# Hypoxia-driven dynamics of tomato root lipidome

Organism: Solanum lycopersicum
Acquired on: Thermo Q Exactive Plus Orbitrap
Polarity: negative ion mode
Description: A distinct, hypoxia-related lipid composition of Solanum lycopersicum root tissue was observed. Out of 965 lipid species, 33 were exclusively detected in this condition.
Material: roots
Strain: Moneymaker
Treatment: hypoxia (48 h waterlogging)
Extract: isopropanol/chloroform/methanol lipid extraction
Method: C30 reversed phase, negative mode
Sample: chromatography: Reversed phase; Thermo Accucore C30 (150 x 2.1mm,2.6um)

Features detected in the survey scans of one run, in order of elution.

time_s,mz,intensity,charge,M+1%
1381,112.9890,1.3e5,-,-
1384,112.9462,7.5e4,-,-
1385,113.0230,1.2e5,-,-
1385,158.9771,6.4e4,-,-
1391,840.6483,7.5e4,-,-
1391,146.9223,1.5e5,-,-
1392,983.7323,5.6e4,1,59
1392,112.9803,1.1e5,-,-
1393,112.9462,9.2e4,-,-
1394,112.9448,1.1e5,-,-
1395,991.7458,6.0e4,1,68
1396,113.0229,1.9e5,-,-
1396,134.8934,1.7e5,-,-
1396,600.5446,1.0e5,1,27
1396,726.6623,9.6e4,1,59
1397,852.6483,1.2e5,1,53
1399,599.5411,2.4e5,-,-
1399,112.9460,2.0e5,-,-
1399,100.9245,1.3e5,-,-
1400,112.9800,2.0e5,-,-
1400,136.8904,8.6e4,-,-
1400,113.9248,2.1e5,-,-
1400,113.0233,2.1e5,-,-
1402,187.8880,6.1e4,-,-
1402,101.9400,5.6e4,-,-
1402,222.8778,3.1e5,-,-
1402,663.5725,2.2e5,-,-
1402,114.9327,1.8e5,-,-
1403,189.9204,3.2e5,-,-
1403,156.9800,3.1e5,-,-
1403,218.8774,1.3e5,-,-
1403,130.9277,1.0e5,-,-
1403,162.8924,9.2e4,1,14
1403,248.9603,3.2e5,1,6
1403,142.9278,2.3e5,-,-
1403,220.8770,1.9e5,-,-
1403,160.9173,1.6e5,-,-
1403,101.9323,1.4e5,-,-
1403,103.0386,1.3e5,-,-
1403,197.9625,1.3e5,-,-
1403,145.9301,1.3e5,-,-
1403,294.9503,8.8e4,-,-
1403,290.8658,6.7e4,-,-
1403,184.8890,6.5e4,-,-
1403,156.8938,6.3e4,-,-
1403,334.8547,5.6e4,-,-
1404,113.9249,2.7e5,-,-
1404,258.9008,2.3e5,-,-
1404,133.9223,2.3e5,-,-
1404,219.8782,2.1e5,-,-
1404,216.8791,1.9e5,-,-
1404,100.9245,1.6e5,1,9
1404,271.0161,1.6e5,1,7
1404,916.7017,1.6e5,1,53
1404,221.8783,1.4e5,-,-
1404,131.9144,1.2e5,-,-
1404,224.8799,1.2e5,-,-
1404,664.5758,1.1e5,1,31
1404,190.8876,8.8e4,-,-
1404,200.8582,8.8e4,-,-
1404,336.8556,8.4e4,-,-
1404,210.9159,7.9e4,-,-
1404,180.9723,7.7e4,-,-
1404,738.6621,7.3e4,1,48
1404,160.8916,7.1e4,-,-
1404,257.9085,6.2e4,-,-
1404,134.9205,5.9e4,-,-
1404,333.8560,5.8e4,-,-
1404,259.9006,5.6e4,-,-
1404,188.8871,5.6e4,-,-
1404,342.8550,5.4e4,-,-
1404,173.9253,5.3e4,-,-
1406,112.9446,1.7e5,-,-
1407,113.0214,6.2e4,-,-
1409,112.9802,1.9e5,-,-
1409,131.0337,1.0e5,-,-
1410,212.8491,7.9e4,-,-
1411,116.9196,3.8e5,-,-
1411,206.8502,6.1e4,-,-
1412,112.9458,1.8e5,-,-
1413,112.9883,2.1e5,-,-
1413,231.9314,2.1e5,-,-
1413,146.9222,1.4e5,-,-
1414,129.0544,8.2e4,-,-
1420,117.9350,4.2e5,-,-
1420,117.9177,1.5e5,-,-
1420,118.9352,6.9e4,-,-
1420,127.0387,5.6e4,-,-
1420,145.9256,5.5e4,-,-
1421,433.3687,3.4e5,1,33
1421,134.8934,2.8e5,-,-
1421,248.9603,2.5e5,1,6
1421,113.9249,2.5e5,-,-
1421,271.0161,1.6e5,-,-
1421,213.9101,1.3e5,1,16
1421,613.5568,6.3e4,-,-
1421,112.9808,1.4e5,-,-
1421,294.9503,8.3e4,-,-
1422,197.9625,9.4e4,-,-
1422,112.9804,1.9e5,-,-
1422,113.0226,1.9e5,-,-
1422,845.6514,6.7e4,1,58
1423,897.6829,5.5e4,1,53
1423,148.9177,7.8e4,-,-
1424,113.0230,1.7e5,-,-
1424,146.9223,1.3e5,-,-
1424,997.7484,5.2e4,1,74
1426,112.9799,1.0e5,-,-
1426,738.6623,9.3e4,1,54
1427,112.9458,8.3e4,-,-
1428,871.6671,4.0e5,1,56
1428,131.0337,8.6e4,-,-
1431,146.9222,1.6e5,-,-
1434,112.9447,1.2e5,-,-
1434,828.6492,3.6e5,1,54
1436,112.9799,1.6e5,-,-
1437,117.9349,3.6e5,-,-
1438,239.0595,6.6e4,-,-
1438,313.0786,5.3e4,-,-
1439,885.6826,6.6e4,1,61
1440,271.0161,3.1e5,1,6
1440,197.9625,1.8e5,-,-
1440,294.9503,1.5e5,-,-
1440,942.7171,1.1e5,1,84
1440,227.9815,9.7e4,-,-
1440,134.9205,6.0e4,-,-
1441,220.8770,2.2e5,-,-
1441,112.9801,2.0e5,-,-
1441,599.5410,6.0e4,1,53
1441,299.9191,5.7e4,-,-
1441,113.0227,2.2e5,-,-
1441,224.8799,1.4e5,-,-
1441,180.9723,1.1e5,-,-
1442,221.8784,1.2e5,-,-
1442,280.8983,1.2e5,-,-
1442,284.8671,7.1e4,-,-
1442,290.8658,1.0e5,-,-
1442,257.9085,7.5e4,-,-
1442,288.8649,6.9e4,-,-
1442,159.8929,6.3e4,-,-
1443,142.9278,2.7e5,-,-
1443,117.9177,1.8e5,-,-
1443,100.9245,1.6e5,-,-
1443,228.9054,1.5e5,-,-
1443,210.9159,1.2e5,-,-
1443,336.8557,1.1e5,-,-
1444,113.9248,2.5e5,-,-
1444,287.8662,6.2e4,-,-
1444,101.9227,5.5e4,-,-
1444,112.9457,2.0e5,-,-
1444,184.8890,7.4e4,-,-
1445,113.0231,2.3e5,-,-
1445,213.9102,2.0e5,-,-
1445,112.9804,2.0e5,-,-
1445,160.9728,1.9e5,-,-
1445,200.8582,1.3e5,-,-
1445,112.9443,1.2e5,-,-
1445,334.8547,6.8e4,-,-
1445,114.9327,2.2e5,-,-
1445,101.9323,1.8e5,1,10
1445,871.6668,6.7e4,1,38
1445,319.8727,6.4e4,-,-
1445,160.8916,6.4e4,-,-
1445,214.9088,6.0e4,-,-
1446,112.9808,1.7e5,-,-
1446,162.8924,1.0e5,-,-
1446,190.8876,9.5e4,-,-
1447,100.9245,2.0e5,-,-
1447,145.9301,1.4e5,-,-
1447,131.9144,1.4e5,-,-
1447,134.9206,7.0e4,-,-
1447,118.9352,6.9e4,-,-
1448,118.9228,3.1e5,-,-
1448,133.9224,2.4e5,-,-
1448,219.8782,1.8e5,-,-
1448,113.0238,1.8e5,-,-
1448,218.8774,1.1e5,-,-
1448,333.8560,7.2e4,-,-
1449,259.9007,7.8e4,-,-
1450,134.8934,3.6e5,-,-
1450,156.9800,3.6e5,-,-
1450,258.9008,3.3e5,-,-
1450,189.9204,3.0e5,-,-
1450,113.9249,2.8e5,-,-
1450,160.9173,2.0e5,-,-
1450,216.8791,2.0e5,-,-
1450,330.8569,6.2e4,-,-
1451,136.8904,1.2e5,-,-
1451,130.9277,1.1e5,-,-
1451,156.8938,6.6e4,-,-
1451,317.0058,6.2e4,-,-
1452,112.9808,1.5e5,-,-
1452,188.8871,6.9e4,-,-
1452,341.8574,6.0e4,-,-
1454,117.9177,1.4e5,-,-
1455,212.8491,7.9e4,-,-
1455,222.8778,2.9e5,-,-
1455,112.9803,1.9e5,-,-
1455,146.9223,1.7e5,-,-
1455,187.8880,6.6e4,-,-
